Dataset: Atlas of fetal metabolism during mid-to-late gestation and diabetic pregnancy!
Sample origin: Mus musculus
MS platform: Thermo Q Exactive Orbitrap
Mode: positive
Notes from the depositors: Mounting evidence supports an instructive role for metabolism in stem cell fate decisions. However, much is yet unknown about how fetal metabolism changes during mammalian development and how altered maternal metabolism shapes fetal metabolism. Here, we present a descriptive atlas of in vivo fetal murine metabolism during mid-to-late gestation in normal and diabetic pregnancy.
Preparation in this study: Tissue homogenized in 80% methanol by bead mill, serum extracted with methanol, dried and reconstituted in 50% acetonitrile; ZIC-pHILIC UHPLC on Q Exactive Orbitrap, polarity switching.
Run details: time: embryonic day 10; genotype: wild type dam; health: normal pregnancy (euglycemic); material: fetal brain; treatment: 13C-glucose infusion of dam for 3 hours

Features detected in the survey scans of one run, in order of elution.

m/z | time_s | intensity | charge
267.058 | 345 | 4.7e4 | -
456.102 | 345 | 2.1e4 | -
350.155 | 348 | 7.5e4 | -
267.119 | 348 | 5.0e4 | -
176.992 | 348 | 3.4e4 | -
337.160 | 348 | 3.4e4 | -
74.061 | 348 | 2.1e4 | -
100.112 | 348 | 1.7e4 | -
247.129 | 348 | 1.3e4 | -
286.175 | 351 | 1.1e5 | -
482.154 | 351 | 8.4e4 | -
400.114 | 351 | 3.8e4 | -
428.237 | 351 | 2.3e4 | -
420.088 | 351 | 1.8e4 | -
173.092 | 354 | 2.6e5 | 1
354.201 | 354 | 1.6e5 | -
786.160 | 354 | 3.9e4 | -
381.179 | 354 | 3.3e4 | -
90.092 | 354 | 3.2e4 | -
174.149 | 354 | 2.6e4 | -
245.149 | 354 | 2.5e4 | -
193.163 | 354 | 2.3e4 | -
190.050 | 354 | 2.1e4 | -
120.084 | 357 | 1.5e5 | -
309.147 | 357 | 9.0e4 | -
731.238 | 357 | 7.1e4 | 1
253.115 | 357 | 6.7e4 | -
136.021 | 357 | 6.3e4 | -
445.164 | 357 | 4.3e4 | -
368.166 | 357 | 3.4e4 | -
171.089 | 357 | 3.0e4 | -
170.117 | 357 | 2.6e4 | -
244.079 | 357 | 1.9e4 | -
117.040 | 361 | 1.1e5 | -
154.026 | 361 | 8.0e4 | -
157.097 | 361 | 7.0e4 | -
498.279 | 361 | 4.0e4 | -
284.098 | 361 | 3.7e4 | -
211.105 | 361 | 3.6e4 | -
151.096 | 361 | 3.5e4 | -
219.019 | 361 | 3.4e4 | -
170.088 | 361 | 3.3e4 | -
220.093 | 361 | 3.0e4 | -
232.131 | 361 | 2.6e4 | -
384.179 | 361 | 1.8e4 | -
147.044 | 364 | 5.7e4 | -
297.144 | 364 | 5.1e4 | -
119.049 | 364 | 4.6e4 | -
355.204 | 364 | 3.7e4 | -
343.233 | 364 | 3.6e4 | -
416.027 | 364 | 3.5e4 | -
288.202 | 364 | 3.5e4 | -
260.196 | 364 | 3.4e4 | -
225.087 | 364 | 3.3e4 | -
287.179 | 364 | 2.1e4 | -
248.123 | 367 | 2.1e5 | -
226.045 | 367 | 9.7e4 | -
219.134 | 367 | 8.3e4 | -
204.063 | 367 | 5.8e4 | -
244.129 | 367 | 4.6e4 | -
182.145 | 367 | 3.7e4 | -
146.081 | 370 | 1.6e5 | -
116.089 | 370 | 1.4e5 | -
272.079 | 370 | 7.5e4 | -
235.080 | 370 | 6.5e4 | -
155.043 | 370 | 4.8e4 | -
161.092 | 373 | 2.0e5 | -
115.050 | 373 | 2.0e5 | -
160.110 | 373 | 1.4e5 | -
254.123 | 373 | 1.3e5 | -
279.100 | 373 | 1.3e5 | -
162.079 | 373 | 1.0e5 | -
371.112 | 373 | 5.8e4 | -
162.069 | 373 | 5.3e4 | -
162.075 | 373 | 5.3e4 | -
162.157 | 373 | 5.2e4 | -
154.044 | 373 | 3.9e4 | -
163.137 | 376 | 9.7e4 | -
161.130 | 376 | 9.6e4 | -
350.101 | 376 | 9.2e4 | -
163.092 | 376 | 8.2e4 | -
393.168 | 376 | 7.1e4 | -
203.102 | 376 | 5.7e4 | -
146.070 | 376 | 4.3e4 | -
243.108 | 376 | 3.4e4 | -
97.992 | 376 | 3.1e4 | -
91.286 | 376 | 3.1e4 | -
419.164 | 376 | 2.5e4 | -
212.149 | 376 | 2.3e4 | -
162.100 | 380 | 2.6e5 | -
203.139 | 380 | 2.0e5 | -
188.035 | 380 | 1.6e5 | -
212.177 | 380 | 1.0e5 | -
353.155 | 380 | 9.8e4 | -
160.160 | 380 | 7.9e4 | -
213.063 | 380 | 7.7e4 | -
201.123 | 380 | 6.3e4 | -
163.133 | 380 | 5.9e4 | -
102.092 | 380 | 5.5e4 | -
116.143 | 380 | 3.7e4 | -
112.076 | 380 | 3.3e4 | -
122.116 | 380 | 2.6e4 | -
160.112 | 383 | 2.7e5 | -
162.123 | 383 | 1.9e5 | -
364.116 | 383 | 1.9e5 | 1
160.156 | 383 | 1.8e5 | -
471.161 | 383 | 1.0e5 | -
276.047 | 383 | 9.4e4 | -
123.040 | 383 | 7.1e4 | -
160.108 | 383 | 4.4e4 | -
386.098 | 383 | 4.3e4 | -
175.168 | 383 | 4.1e4 | -
153.138 | 383 | 3.6e4 | -
90.092 | 383 | 3.6e4 | -
420.318 | 383 | 3.2e4 | -
104.099 | 383 | 2.4e4 | -
385.128 | 386 | 2.5e5 | 1
162.085 | 386 | 2.2e5 | -
160.185 | 386 | 1.7e5 | -
247.129 | 386 | 1.6e5 | -
139.018 | 386 | 8.0e4 | -
164.066 | 386 | 7.2e4 | -
596.215 | 386 | 6.1e4 | -
144.102 | 386 | 4.7e4 | -
497.158 | 386 | 3.4e4 | -
233.063 | 386 | 3.0e4 | -
203.052 | 389 | 1.5e5 | -
212.126 | 389 | 8.9e4 | -
212.104 | 389 | 7.1e4 | -
86.061 | 389 | 5.4e4 | -
270.119 | 389 | 3.2e4 | -
274.175 | 389 | 2.1e4 | -
212.105 | 392 | 8.9e4 | -
341.155 | 392 | 8.6e4 | -
269.039 | 392 | 8.5e4 | -
154.050 | 392 | 6.7e4 | -
342.202 | 392 | 4.1e4 | -
221.018 | 392 | 3.6e4 | -
382.199 | 392 | 2.4e4 | -
279.118 | 392 | 2.4e4 | -
104.060 | 392 | 2.2e4 | -
315.158 | 396 | 2.6e5 | 1
229.118 | 396 | 2.0e5 | -
406.131 | 396 | 8.3e4 | -
275.135 | 396 | 3.8e4 | -
230.114 | 396 | 3.6e4 | -
344.090 | 396 | 3.2e4 | -
169.122 | 396 | 2.0e4 | -
141.113 | 396 | 1.9e4 | -
291.021 | 396 | 1.9e4 | -
235.117 | 396 | 1.5e4 | -
212.062 | 399 | 1.5e5 | -
334.139 | 399 | 5.0e4 | -
212.136 | 399 | 4.6e4 | -
204.098 | 399 | 4.1e4 | -
192.123 | 399 | 3.7e4 | -
286.114 | 399 | 3.6e4 | -
262.128 | 399 | 3.2e4 | -
166.107 | 399 | 2.3e4 | -
189.148 | 399 | 1.5e4 | -
128.071 | 399 | 1.3e4 | -
224.128 | 399 | 1.2e4 | -
202.071 | 402 | 2.4e5 | -
212.087 | 402 | 2.2e5 | -
212.084 | 402 | 2.0e5 | -
384.149 | 402 | 1.9e5 | -
168.077 | 402 | 1.8e5 | -
259.092 | 402 | 9.9e4 | -
289.048 | 402 | 9.2e4 | -
230.042 | 402 | 9.1e4 | -
213.016 | 402 | 8.4e4 | -
203.074 | 402 | 6.1e4 | -
216.063 | 402 | 6.0e4 | -
318.938 | 402 | 4.8e4 | -
720.018 | 402 | 4.7e4 | -
254.069 | 402 | 4.6e4 | -
401.176 | 402 | 4.5e4 | -
307.059 | 402 | 4.5e4 | -
225.071 | 402 | 4.5e4 | -
212.078 | 402 | 4.1e4 | -
169.035 | 402 | 4.0e4 | -
246.133 | 402 | 3.8e4 | -
191.110 | 402 | 3.5e4 | -
184.060 | 402 | 3.3e4 | -
242.123 | 402 | 3.2e4 | -
204.078 | 402 | 3.2e4 | -
408.143 | 402 | 3.1e4 | -
250.074 | 402 | 3.1e4 | -
203.091 | 402 | 3.0e4 | -
380.111 | 402 | 2.9e4 | -
248.112 | 402 | 2.6e4 | -
163.071 | 402 | 2.4e4 | -
187.108 | 402 | 2.4e4 | -
218.102 | 402 | 2.3e4 | -
722.015 | 402 | 2.1e4 | -
182.033 | 402 | 2.1e4 | -
124.897 | 402 | 1.9e4 | -
167.070 | 402 | 1.9e4 | -
669.178 | 402 | 1.9e4 | -
188.092 | 402 | 1.8e4 | -
118.101 | 402 | 1.6e4 | -
186.124 | 402 | 1.5e4 | -
183.102 | 402 | 1.1e4 | -
200.113 | 405 | 2.8e5 | -
148.097 | 405 | 2.4e5 | 1
212.129 | 405 | 2.4e5 | -
322.106 | 405 | 2.2e5 | -
313.983 | 405 | 2.1e5 | 1
189.106 | 405 | 1.3e5 | -
413.097 | 405 | 1.3e5 | -
304.086 | 405 | 8.4e4 | -
165.076 | 405 | 7.9e4 | -
212.051 | 405 | 5.1e4 | -
360.139 | 405 | 4.7e4 | -
212.109 | 405 | 4.7e4 | -
574.094 | 405 | 4.3e4 | -
79.228 | 405 | 4.1e4 | -
147.065 | 405 | 4.0e4 | -
206.133 | 405 | 3.3e4 | -
226.108 | 405 | 3.2e4 | -
79.450 | 405 | 3.1e4 | -
391.960 | 405 | 3.1e4 | -
176.128 | 405 | 2.8e4 | -
174.112 | 405 | 2.1e4 | -
135.085 | 405 | 1.9e4 | -
200.962 | 405 | 1.5e4 | -
256.175 | 405 | 1.4e4 | -
79.007 | 409 | 7.6e4 | -
312.986 | 409 | 5.3e4 | -
254.114 | 409 | 5.3e4 | -
183.043 | 409 | 4.3e4 | -
873.073 | 409 | 4.1e4 | -
205.118 | 409 | 3.3e4 | -
209.987 | 409 | 2.9e4 | -
346.054 | 409 | 1.8e4 | -
111.044 | 409 | 1.8e4 | -
190.050 | 409 | 1.6e4 | -
158.154 | 412 | 2.5e5 | -
252.107 | 412 | 2.3e5 | -
212.013 | 412 | 2.0e5 | -
120.060 | 412 | 9.8e4 | -
255.117 | 412 | 9.4e4 | -
497.059 | 412 | 8.6e4 | -
288.138 | 412 | 8.1e4 | -
287.043 | 412 | 6.4e4 | -
236.006 | 412 | 6.3e4 | -
194.009 | 412 | 5.7e4 | -
120.082 | 412 | 5.5e4 | -
875.071 | 412 | 4.9e4 | 1
196.007 | 412 | 4.2e4 | -
658.066 | 412 | 4.0e4 | -
713.090 | 412 | 4.0e4 | -
393.050 | 412 | 3.9e4 | -
229.111 | 412 | 3.5e4 | -
871.077 | 412 | 3.1e4 | -
199.169 | 412 | 1.7e4 | -
213.159 | 412 | 1.6e4 | -
282.118 | 415 | 2.4e5 | 1
340.047 | 415 | 2.3e5 | -
721.054 | 415 | 2.0e5 | -
79.229 | 415 | 1.6e5 | -
336.052 | 415 | 1.6e5 | -
120.050 | 415 | 1.6e5 | -
446.053 | 415 | 1.4e5 | -
120.102 | 415 | 1.4e5 | -
177.043 | 415 | 1.3e5 | -
79.451 | 415 | 1.3e5 | -
179.040 | 415 | 1.2e5 | -
499.056 | 415 | 1.1e5 | -
444.056 | 415 | 9.9e4 | -
285.047 | 415 | 9.7e4 | -
501.053 | 415 | 9.3e4 | -
448.050 | 415 | 9.2e4 | -
274.091 | 415 | 9.1e4 | -
342.044 | 415 | 8.7e4 | -
253.111 | 415 | 8.2e4 | -
552.059 | 415 | 7.8e4 | -
178.071 | 415 | 7.7e4 | -
554.056 | 415 | 7.6e4 | 1
276.191 | 415 | 7.0e4 | -
79.673 | 415 | 6.6e4 | -
660.061 | 415 | 6.4e4 | -
605.058 | 415 | 6.4e4 | 1
78.785 | 415 | 6.2e4 | -
283.049 | 415 | 6.1e4 | -
292.102 | 415 | 5.8e4 | -
553.058 | 415 | 5.5e4 | -
551.061 | 415 | 5.5e4 | -
442.058 | 415 | 5.0e4 | -
391.053 | 415 | 4.8e4 | -
662.059 | 415 | 4.3e4 | -
181.037 | 415 | 4.3e4 | -
723.051 | 415 | 4.1e4 | -
872.075 | 415 | 3.6e4 | -
503.049 | 415 | 3.6e4 | -
550.061 | 415 | 3.3e4 | -
176.078 | 415 | 2.7e4 | -
609.052 | 415 | 2.5e4 | -
401.214 | 415 | 2.4e4 | -
395.047 | 415 | 2.3e4 | -
228.071 | 415 | 2.1e4 | -
191.102 | 418 | 2.0e5 | -
223.081 | 418 | 2.0e5 | -
210.061 | 418 | 2.0e5 | -
310.113 | 418 | 1.9e5 | -
231.097 | 418 | 1.7e5 | 1
76.040 | 418 | 1.6e5 | -
135.067 | 418 | 1.5e5 | -
121.063 | 418 | 1.3e5 | -
192.050 | 418 | 1.2e5 | -
228.107 | 418 | 1.2e5 | -
148.060 | 418 | 8.0e4 | -
195.087 | 418 | 7.6e4 | -
161.092 | 418 | 7.5e4 | -
308.090 | 418 | 7.0e4 | -
176.092 | 418 | 5.8e4 | -
84.045 | 418 | 5.2e4 | -
172.096 | 418 | 4.7e4 | -
181.090 | 418 | 4.3e4 | -
174.040 | 418 | 4.2e4 | -
114.055 | 418 | 3.0e4 | -
237.108 | 418 | 3.0e4 | -
196.081 | 418 | 2.9e4 | -
193.133 | 418 | 2.6e4 | -
174.076 | 418 | 2.2e4 | -
120.030 | 421 | 2.6e5 | -
204.117 | 421 | 2.3e5 | -
120.061 | 421 | 2.2e5 | -
332.090 | 421 | 1.6e5 | -
256.165 | 421 | 1.5e5 | -
193.095 | 421 | 1.4e5 | -
213.094 | 421 | 1.3e5 | -
162.076 | 421 | 1.3e5 | -
181.033 | 421 | 1.2e5 | -
217.068 | 421 | 1.1e5 | -
219.134 | 421 | 1.0e5 | -
247.140 | 421 | 9.4e4 | -
144.065 | 421 | 8.5e4 | -
405.068 | 421 | 7.7e4 | -
245.113 | 421 | 5.6e4 | -
180.003 | 421 | 5.3e4 | -
329.101 | 421 | 4.5e4 | -
302.071 | 421 | 4.1e4 | -
170.117 | 421 | 3.8e4 | -
233.113 | 421 | 3.7e4 | -
216.086 | 421 | 3.7e4 | -
244.118 | 421 | 3.5e4 | -
189.113 | 421 | 2.3e4 | -
269.094 | 424 | 2.5e5 | -
250.051 | 424 | 2.5e5 | -
104.107 | 424 | 2.1e5 | -
184.073 | 424 | 2.0e5 | -
331.152 | 424 | 2.0e5 | -
315.158 | 424 | 1.9e5 | -
212.127 | 424 | 1.6e5 | -
174.087 | 424 | 1.3e5 | -
102.128 | 424 | 8.1e4 | -
406.130 | 424 | 6.7e4 | -
344.072 | 424 | 5.6e4 | -
212.072 | 424 | 4.3e4 | -
250.150 | 424 | 4.0e4 | -
71.072 | 424 | 3.7e4 | -
132.035 | 427 | 2.6e5 | -
283.109 | 427 | 1.6e5 | -
98.984 | 427 | 1.2e5 | -
92.061 | 427 | 1.1e5 | -
261.605 | 427 | 9.6e4 | -
86.096 | 427 | 8.9e4 | -
104.107 | 431 | 1.8e5 | -
245.080 | 431 | 1.5e5 | -
301.142 | 431 | 6.6e4 | -
256.263 | 431 | 4.5e4 | -
258.051 | 434 | 2.5e5 | -
258.083 | 434 | 2.2e5 | -
133.069 | 434 | 1.8e5 | -
398.033 | 434 | 1.3e5 | -
90.078 | 434 | 9.9e4 | -
127.020 | 437 | 1.4e5 | -
90.065 | 437 | 1.4e5 | -
523.047 | 437 | 1.4e5 | -
90.032 | 437 | 1.3e5 | -
258.045 | 437 | 6.9e4 | -
273.018 | 437 | 5.8e4 | -
126.012 | 437 | 4.9e4 | -
125.984 | 440 | 2.5e5 | -
126.006 | 440 | 2.5e5 | -
170.057 | 440 | 2.4e5 | -
590.112 | 440 | 2.3e5 | -
715.126 | 440 | 1.8e5 | 1
87.079 | 440 | 1.1e5 | -
840.141 | 440 | 6.8e4 | -
405.208 | 440 | 6.8e4 | -
131.082 | 440 | 5.9e4 | -
315.148 | 440 | 4.4e4 | -
91.052 | 440 | 4.2e4 | -
167.048 | 443 | 2.4e5 | -
127.021 | 443 | 1.9e5 | -
84.045 | 443 | 1.5e5 | -
518.091 | 443 | 1.1e5 | -
72.056 | 443 | 1.1e5 | -
